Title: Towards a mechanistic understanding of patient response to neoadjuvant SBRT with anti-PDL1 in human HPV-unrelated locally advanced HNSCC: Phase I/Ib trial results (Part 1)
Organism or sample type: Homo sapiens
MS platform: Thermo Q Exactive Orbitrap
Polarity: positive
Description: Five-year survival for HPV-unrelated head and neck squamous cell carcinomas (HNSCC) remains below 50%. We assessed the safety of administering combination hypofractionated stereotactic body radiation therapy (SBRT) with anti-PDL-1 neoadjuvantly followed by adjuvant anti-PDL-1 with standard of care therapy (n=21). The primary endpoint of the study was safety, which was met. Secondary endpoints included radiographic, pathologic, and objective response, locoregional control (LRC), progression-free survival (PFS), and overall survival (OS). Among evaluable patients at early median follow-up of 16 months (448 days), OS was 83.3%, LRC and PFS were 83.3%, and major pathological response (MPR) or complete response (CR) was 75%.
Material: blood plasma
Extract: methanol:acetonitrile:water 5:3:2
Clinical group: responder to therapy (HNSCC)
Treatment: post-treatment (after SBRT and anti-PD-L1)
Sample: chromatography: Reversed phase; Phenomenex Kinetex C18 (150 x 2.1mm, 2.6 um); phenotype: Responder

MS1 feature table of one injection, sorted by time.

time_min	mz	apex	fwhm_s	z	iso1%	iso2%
1.74	97.040	5.4e4	13	-	-	-
1.74	123.081	5.3e4	5	-	-	-
1.74	82.638	5.3e4	4	-	-	-
1.74	112.112	5.2e4	1	-	-	-
1.74	180.102	5.1e4	4	-	-	-
1.74	100.051	4.9e4	64	-	-	-
1.74	195.138	4.8e4	29	-	-	-
1.74	351.012	4.0e4	8	-	-	-
1.74	195.102	3.8e4	63	-	-	-
1.74	138.091	3.7e4	12	-	-	-
1.75	247.144	2.4e5	1	-	-	-
1.75	341.180	2.2e5	2	-	-	-
1.75	386.238	2.1e5	1	-	-	-
1.75	203.066	1.5e5	8	-	-	-
1.75	464.191	1.4e5	1	-	-	-
1.75	80.050	1.2e5	7	-	-	-
1.75	195.993	1.2e5	6	-	-	-
1.75	245.186	1.2e5	1	-	-	-
1.75	337.061	1.2e5	9	-	-	-
1.75	94.546	9.5e4	5	-	-	-
1.75	127.075	9.0e4	62	-	-	-
1.75	332.206	8.3e4	5	-	-	-
1.75	298.081	8.3e4	29	-	-	-
1.75	99.081	7.6e4	4	-	-	-
1.75	116.053	6.2e4	7	-	-	-
1.75	287.149	5.9e4	14	-	-	-
1.75	185.117	5.5e4	5	-	-	-
1.75	409.184	1.7e5	2	-	-	-
1.75	72.045	9.9e4	18	-	-	-
1.75	183.149	9.7e4	1	-	-	-
1.75	85.085	8.4e4	4	-	-	-
1.75	111.520	7.2e4	7	-	-	-
1.75	167.999	7.1e4	8	-	-	-
1.76	415.253	2.6e5	2	-	-	-
1.76	130.159	2.5e5	2	-	-	-
1.76	393.209	2.5e5	2	-	-	-
1.76	460.311	2.3e5	1	-	-	-
1.76	143.034	2.0e5	69	-	-	-
1.76	437.235	1.7e5	1	-	-	-
1.76	416.212	1.5e5	1	-	-	-
1.76	193.995	1.2e5	2	-	-	-
1.76	103.051	9.9e4	67	-	-	-
1.76	144.982	7.4e4	6	-	-	-
1.76	385.206	6.9e4	1	-	-	-
1.76	197.154	5.1e4	1	-	-	-
1.76	160.133	2.2e5	2	-	-	-
1.76	191.998	1.8e5	2	-	-	-
1.76	459.279	1.2e5	1	-	-	-
1.76	490.285	1.2e5	1	-	-	-
1.77	243.134	2.3e5	2	-	-	-
1.77	564.359	2.2e5	2	-	-	-
1.77	114.128	1.1e5	1	-	-	-
1.77	190.090	9.1e4	4	-	-	-
1.77	190.050	6.0e4	2	-	-	-
1.78	829.572	2.0e5	2	-	-	-
1.78	737.731	2.0e5	1	-	-	-
1.78	340.259	1.2e5	1	-	-	-
1.78	664.059	2.7e5	1	-	-	-
1.78	737.619	2.3e5	2	-	-	-
1.78	241.203	2.2e5	2	-	-	-
1.78	664.159	2.0e5	2	-	-	-
1.78	829.822	1.6e5	1	-	-	-
1.78	829.694	1.6e5	2	-	-	-
1.78	283.008	1.2e5	1	-	-	-
1.78	285.005	9.0e4	1	-	-	-
1.79	829.945	2.3e5	2	-	-	-
1.79	757.302	1.5e5	2	-	-	-
1.79	737.953	1.5e5	2	-	-	-
1.79	664.259	1.2e5	1	-	-	-
1.79	118.032	9.2e4	4	-	-	-
1.79	73.066	6.8e4	4	-	-	-
1.79	180.066	2.0e5	2	-	-	-
1.79	304.212	1.8e5	1	-	-	-
1.79	171.138	1.3e5	2	-	-	-
1.79	260.186	1.2e5	1	-	-	-
1.80	366.139	1.9e5	2	-	-	-
1.80	292.102	1.8e5	2	-	-	-
1.80	121.029	1.4e5	3	-	-	-
1.81	739.994	2.2e5	3	-	-	-
1.81	657.231	1.4e5	3	-	-	-
1.81	826.724	2.0e5	2	-	-	-
1.81	204.087	1.2e5	3	-	-	-
1.83	239.091	2.0e5	2	-	-	-
1.83	223.154	1.5e5	1	-	-	-
1.83	109.102	1.7e5	4	-	-	-
1.83	185.165	1.4e5	3	-	-	-
1.83	217.082	1.1e5	3	-	-	-
1.83	186.539	1.1e5	3	-	-	-
1.83	146.081	9.9e4	6	-	-	-
1.83	129.055	8.2e4	8	-	-	-
1.84	154.990	1.9e5	5	-	-	-
1.84	227.154	1.8e5	2	-	-	-
1.84	164.067	1.7e5	5	-	-	-
1.84	284.206	1.5e5	2	-	-	-
1.84	116.107	1.4e5	5	-	-	-
1.84	127.112	1.4e5	4	-	-	-
1.84	337.014	1.3e5	5	-	-	-
1.84	638.099	1.2e5	3	-	-	-
1.84	136.076	1.1e5	7	-	-	-
1.84	179.091	9.6e4	2	-	-	-
1.84	175.071	9.0e4	3	-	-	-
1.84	152.071	7.9e4	7	-	-	-
1.84	81.521	2.4e5	4	-	-	-
1.84	268.104	2.2e5	59	-	-	-
1.84	123.041	2.0e5	5	-	-	-
1.84	251.185	1.9e5	2	-	-	-
1.84	378.041	1.8e5	7	-	-	-
1.84	72.082	1.8e5	8	-	-	-
1.84	445.120	1.7e5	9	-	-	-
1.84	219.123	1.7e5	8	-	-	-
1.84	90.527	1.3e5	4	-	-	-
1.84	88.040	1.3e5	4	-	-	-
1.84	83.081	1.3e5	6	-	-	-
1.84	203.066	1.3e5	5	-	-	-
1.84	97.992	1.3e5	4	-	-	-
1.84	81.071	1.2e5	4	-	-	-
1.84	95.044	1.2e5	5	-	-	-
1.84	155.107	1.1e5	6	-	-	-
1.84	187.096	1.1e5	6	-	-	-
1.84	208.039	1.0e5	5	-	-	-
1.84	181.072	1.0e5	2	-	-	-
1.84	195.993	1.0e5	4	-	-	-
1.84	169.122	1.0e5	5	-	-	-
1.84	125.071	1.0e5	7	-	-	-
1.84	94.546	1.0e5	5	-	-	-
1.84	112.018	1.0e5	8	-	-	-
1.84	331.053	9.7e4	3	-	-	-
1.84	176.055	8.4e4	3	-	-	-
1.84	233.077	8.3e4	5	-	-	-
1.84	182.985	8.0e4	6	-	-	-
1.84	378.240	7.8e4	5	-	-	-
1.84	183.101	7.3e4	6	-	-	-
1.84	214.122	5.8e4	7	-	-	-
1.84	348.014	5.8e4	7	-	-	-
1.85	102.536	1.6e5	4	-	-	-
1.85	83.040	1.1e5	4	-	-	-
1.85	80.050	1.1e5	11	-	-	-
1.85	135.117	8.8e4	7	-	-	-
1.85	144.102	7.7e4	6	-	-	-
1.85	143.034	1.3e5	9	-	-	-
1.85	283.263	9.8e4	10	-	-	-
1.85	199.180	9.3e4	6	-	-	-
1.86	332.243	2.3e5	3	-	-	-
1.86	464.191	2.0e5	2	-	-	-
1.86	355.069	1.8e5	9	1	30	-
1.86	206.081	1.8e5	2	-	-	-
1.86	302.019	1.8e5	5	-	-	-
1.86	146.060	1.7e5	6	-	-	-
1.86	110.060	1.4e5	8	-	-	-
1.86	215.128	1.0e5	6	-	-	-
1.86	111.056	8.5e4	6	-	-	-
1.86	99.045	8.3e4	6	-	-	-
1.86	227.175	7.4e4	3	-	-	-
1.86	287.149	7.3e4	7	-	-	-
1.86	100.040	7.0e4	8	-	-	-
1.86	131.053	6.8e4	7	-	-	-
1.86	179.143	6.7e4	8	-	-	-
1.86	227.164	6.6e4	5	-	-	-
1.86	158.154	6.6e4	3	-	-	-
1.86	213.148	5.5e4	3	-	-	-
1.86	629.195	1.8e5	9	-	-	-
1.86	165.031	1.4e5	8	-	-	-
1.86	371.326	1.2e5	4	-	-	-
1.86	373.097	1.2e5	10	-	-	-
1.86	480.156	1.2e5	9	-	-	-
1.86	273.167	1.1e5	3	-	-	-
1.86	82.638	9.1e4	1	-	-	-
1.86	186.222	8.2e4	3	-	-	-
1.86	255.232	8.1e4	9	-	-	-
1.86	369.024	7.3e4	3	-	-	-
1.86	113.035	7.2e4	9	-	-	-
1.86	180.044	7.0e4	4	-	-	-
1.86	299.061	6.2e4	6	-	-	-
1.86	133.086	5.9e4	7	-	-	-
1.86	229.143	5.4e4	4	-	-	-
1.87	555.176	1.8e5	9	-	-	-
1.87	312.216	8.7e4	3	-	-	-
1.87	145.122	5.4e4	3	-	-	-
1.87	190.071	2.7e5	5	-	-	-
1.87	342.015	1.5e5	9	-	-	-
1.87	264.180	1.3e5	7	-	-	-
1.87	199.169	1.2e5	4	-	-	-
1.87	131.534	1.1e5	6	-	-	-
1.87	90.092	1.0e5	7	-	-	-
1.87	128.107	9.6e4	7	-	-	-
1.87	139.050	8.2e4	7	-	-	-
1.87	546.254	7.9e4	2	-	-	-
1.87	98.080	7.2e4	11	-	-	-
1.87	223.169	7.0e4	8	-	-	-
1.87	718.279	6.7e4	3	-	-	-
1.87	330.227	6.5e4	3	-	-	-
1.87	158.081	5.2e4	7	-	-	-
1.87	124.051	4.8e4	6	-	-	-
1.88	75.056	1.1e5	9	-	-	-
1.88	130.159	8.7e4	6	-	-	-
1.88	479.188	6.5e4	3	-	-	-
1.88	610.183	5.5e4	7	-	-	-
1.88	167.055	5.3e4	4	-	-	-
1.88	227.128	4.6e4	5	-	-	-
1.88	121.101	4.5e4	8	-	-	-
